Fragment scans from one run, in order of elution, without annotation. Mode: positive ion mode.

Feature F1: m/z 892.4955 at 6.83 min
71.0736 2
86.0971 19
87.1006 1
98.9847 2
104.1073 2
125.0001 11
184.0735 100
185.0768 7
186.0783 1
782.5679 2
833.5846 2
856.5172 1
892.4984 7

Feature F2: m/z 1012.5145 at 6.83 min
71.0739 1
86.0971 25
98.9850 3
104.1079 3
125.0001 15
184.0735 100
185.0774 3
976.5319 4
1012.5106 19

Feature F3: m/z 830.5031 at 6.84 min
60.0816 4
71.0736 1
86.0971 18
87.1003 1
98.9844 1
104.1075 1
125.0001 10
146.9815 2
184.0734 100
185.0768 7
186.0781 1
830.5037 9

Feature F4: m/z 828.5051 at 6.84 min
60.0816 4
71.0736 1
86.0971 19
104.1074 1
125.0001 11
146.9820 2
184.0735 100
185.0768 3
828.5062 11

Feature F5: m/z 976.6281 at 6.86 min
71.0736 2
86.0970 18
104.1073 2
125.0001 12
184.0735 100
185.0773 3
918.5753 24
919.5810 8

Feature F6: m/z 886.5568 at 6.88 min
71.0738 1
86.0971 16
104.1074 1
125.0001 8
184.0735 100
185.0769 5
827.5747 1
828.5031 17
829.5079 6

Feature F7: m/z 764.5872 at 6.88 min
60.0815 3
86.0971 14
87.1003 1
104.1071 1
125.0001 7
184.0735 100
185.0770 12
186.0779 5
705.5834 5
706.5356 12
707.5412 3

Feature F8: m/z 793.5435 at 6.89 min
59.0612 2
60.0816 2
67.0551 2
69.0707 2
71.0739 4
83.0863 2
84.9364 1
86.0609 2
86.0970 51
95.0862 4
97.1022 2
124.9999 12
146.9818 23
167.8047 2
184.0736 100
185.0769 4
189.0543 2
542.4917 39
543.4928 7
585.3374 2
666.4828 18
725.5575 59
726.5623 13

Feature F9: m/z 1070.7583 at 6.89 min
86.0971 17
98.9847 1
104.1075 1
124.9999 7
184.0735 100
185.0771 1
551.0502 1
725.5469 1
778.5232 14
779.5217 2
800.5746 1
1012.5049 3
1070.7622 2

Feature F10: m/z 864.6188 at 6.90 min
60.0817 4
71.0735 1
82.0657 1
86.0971 18
104.1074 1
125.0001 10
184.0735 100
185.0771 3
252.2692 1
253.2710 1
264.2687 12
265.2720 11
282.2797 1
283.2825 1
520.5116 2
521.5106 5
522.5120 1
806.5699 17
807.5734 6
832.5768 2
845.6139 2
846.6134 1

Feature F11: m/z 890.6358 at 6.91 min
71.0736 1
86.0971 18
104.1077 1
125.0001 9
184.0735 100
185.0772 5
831.5062 2
832.5925 12
833.5926 6

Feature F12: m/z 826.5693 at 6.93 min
60.0816 4
71.0737 1
86.0971 20
104.1075 1
125.0001 10
184.0734 100
185.0771 3
826.5726 14

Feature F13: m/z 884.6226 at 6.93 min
71.0738 1
86.0971 16
104.1075 1
125.0001 9
184.0735 100
185.0770 3
826.5729 23
827.5760 9
884.6099 3

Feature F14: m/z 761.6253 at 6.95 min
59.0611 1
60.0817 3
86.0971 14
125.0001 8
184.0735 100
185.0772 4
703.5754 11
704.5784 3

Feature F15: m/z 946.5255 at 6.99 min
71.0736 2
86.0971 19
87.1005 1
98.9845 1
104.1075 1
125.0001 11
184.0735 100
185.0770 3
910.5411 1
911.5580 1
946.5273 11

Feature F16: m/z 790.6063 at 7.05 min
59.0612 2
60.0816 3
71.0737 1
86.0971 16
104.1076 1
125.0001 8
184.0735 100
185.0771 3
732.5539 17
733.5574 5

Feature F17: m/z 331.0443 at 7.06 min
56.9656 42
59.0613 3
72.9606 4
84.8699 3
109.9918 6
112.0066 3
125.1075 3
126.0231 3
138.0231 3
146.0124 4
153.0338 3
164.0236 7
172.0288 3
179.0789 3
181.0647 6
199.0754 21
201.0567 3
213.0556 5
217.0854 5
225.0546 54
231.0655 4
243.0658 43
261.0771 15
269.0446 20
287.0551 93
288.0603 4
305.0658 35
331.0448 100

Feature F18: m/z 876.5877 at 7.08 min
71.0735 1
86.0971 17
87.1003 1
104.1080 2
125.0002 9
146.9820 2
184.0736 100
185.0771 10
186.0782 2
655.5250 1
656.5294 1
784.5866 1
785.5897 13
786.5928 5
808.5784 1
840.6030 2
876.5911 3

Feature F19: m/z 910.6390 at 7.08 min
86.0971 16
104.1074 1
125.0002 9
184.0735 100
185.0768 4
784.5803 3
816.6129 6
817.6052 2
852.5891 12
853.5902 3

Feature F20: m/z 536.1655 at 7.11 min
59.0610 1
73.0476 19
74.0971 1
83.0861 1
88.1128 13
91.0580 25
149.0448 20
167.0555 36
168.0562 1
221.0851 3
223.0639 2
225.0435 8
239.0956 7
266.9994 2
281.0511 14
283.0307 12
284.0330 1
299.0620 100
300.0614 12
344.9767 20
345.9762 2
359.0273 9
415.0362 9
503.1102 17
504.1089 5
519.1387 7
520.1349 2
536.1654 5

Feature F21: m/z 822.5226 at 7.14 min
57.0706 2
59.0613 5
67.0550 3
71.0735 3
79.0549 3
81.0706 3
86.0971 43
95.0861 3
99.8623 2
109.1018 2
125.0004 13
135.1177 2
146.9821 13
148.8546 2
162.9557 4
184.0735 100
185.0773 4
211.9879 2
222.1919 2
232.9174 2
251.9965 2
266.9798 2
468.6614 2
754.5380 11

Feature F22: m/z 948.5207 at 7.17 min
71.0737 2
86.0971 19
87.1002 1
98.9845 2
104.1075 2
125.0001 13
184.0735 100
185.0768 5
948.5294 17

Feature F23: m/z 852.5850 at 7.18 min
60.0816 3
71.0734 1
86.0971 17
104.1074 1
125.0000 10
184.0734 100
185.0768 4
852.5883 13

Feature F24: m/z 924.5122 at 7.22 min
71.0736 2
86.0971 22
98.9847 1
125.0001 14
184.0735 100
185.0771 6
924.5228 16

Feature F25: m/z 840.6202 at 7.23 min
60.0817 3
86.0971 15
104.1075 1
125.0001 8
184.0735 100
185.0769 3
782.5699 16
783.5730 6
808.5848 2

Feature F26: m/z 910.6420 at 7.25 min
71.0738 1
86.0971 17
104.1073 1
125.0001 9
184.0736 100
185.0766 3
283.0195 2
852.5886 25
853.5924 8

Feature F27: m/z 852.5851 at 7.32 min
60.0817 4
71.0734 1
86.0971 18
104.1077 1
125.0001 10
184.0736 100
185.0774 3
852.5890 13

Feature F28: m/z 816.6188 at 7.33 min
60.0816 3
86.0971 15
104.1075 1
125.0001 8
184.0734 100
185.0768 3
758.5691 16
759.5727 5
784.5883 2

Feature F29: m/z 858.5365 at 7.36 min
60.0816 4
71.0737 1
86.0970 19
87.1003 2
104.1076 1
125.0000 10
184.0734 100
185.0769 7
186.0776 2
784.5828 5
785.5884 4
821.5588 1
822.5629 1
858.5345 4

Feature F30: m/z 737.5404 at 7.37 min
60.0816 3
86.0971 15
104.1076 2
125.0001 9
184.0735 100
185.0770 3
280.2646 2
368.3907 1
554.4704 13
555.4716 3
678.4609 1
737.5304 3

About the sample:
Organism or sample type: Homo sapiens
Material: plasma
Extract: chloroform/methanol (2:1)
Study: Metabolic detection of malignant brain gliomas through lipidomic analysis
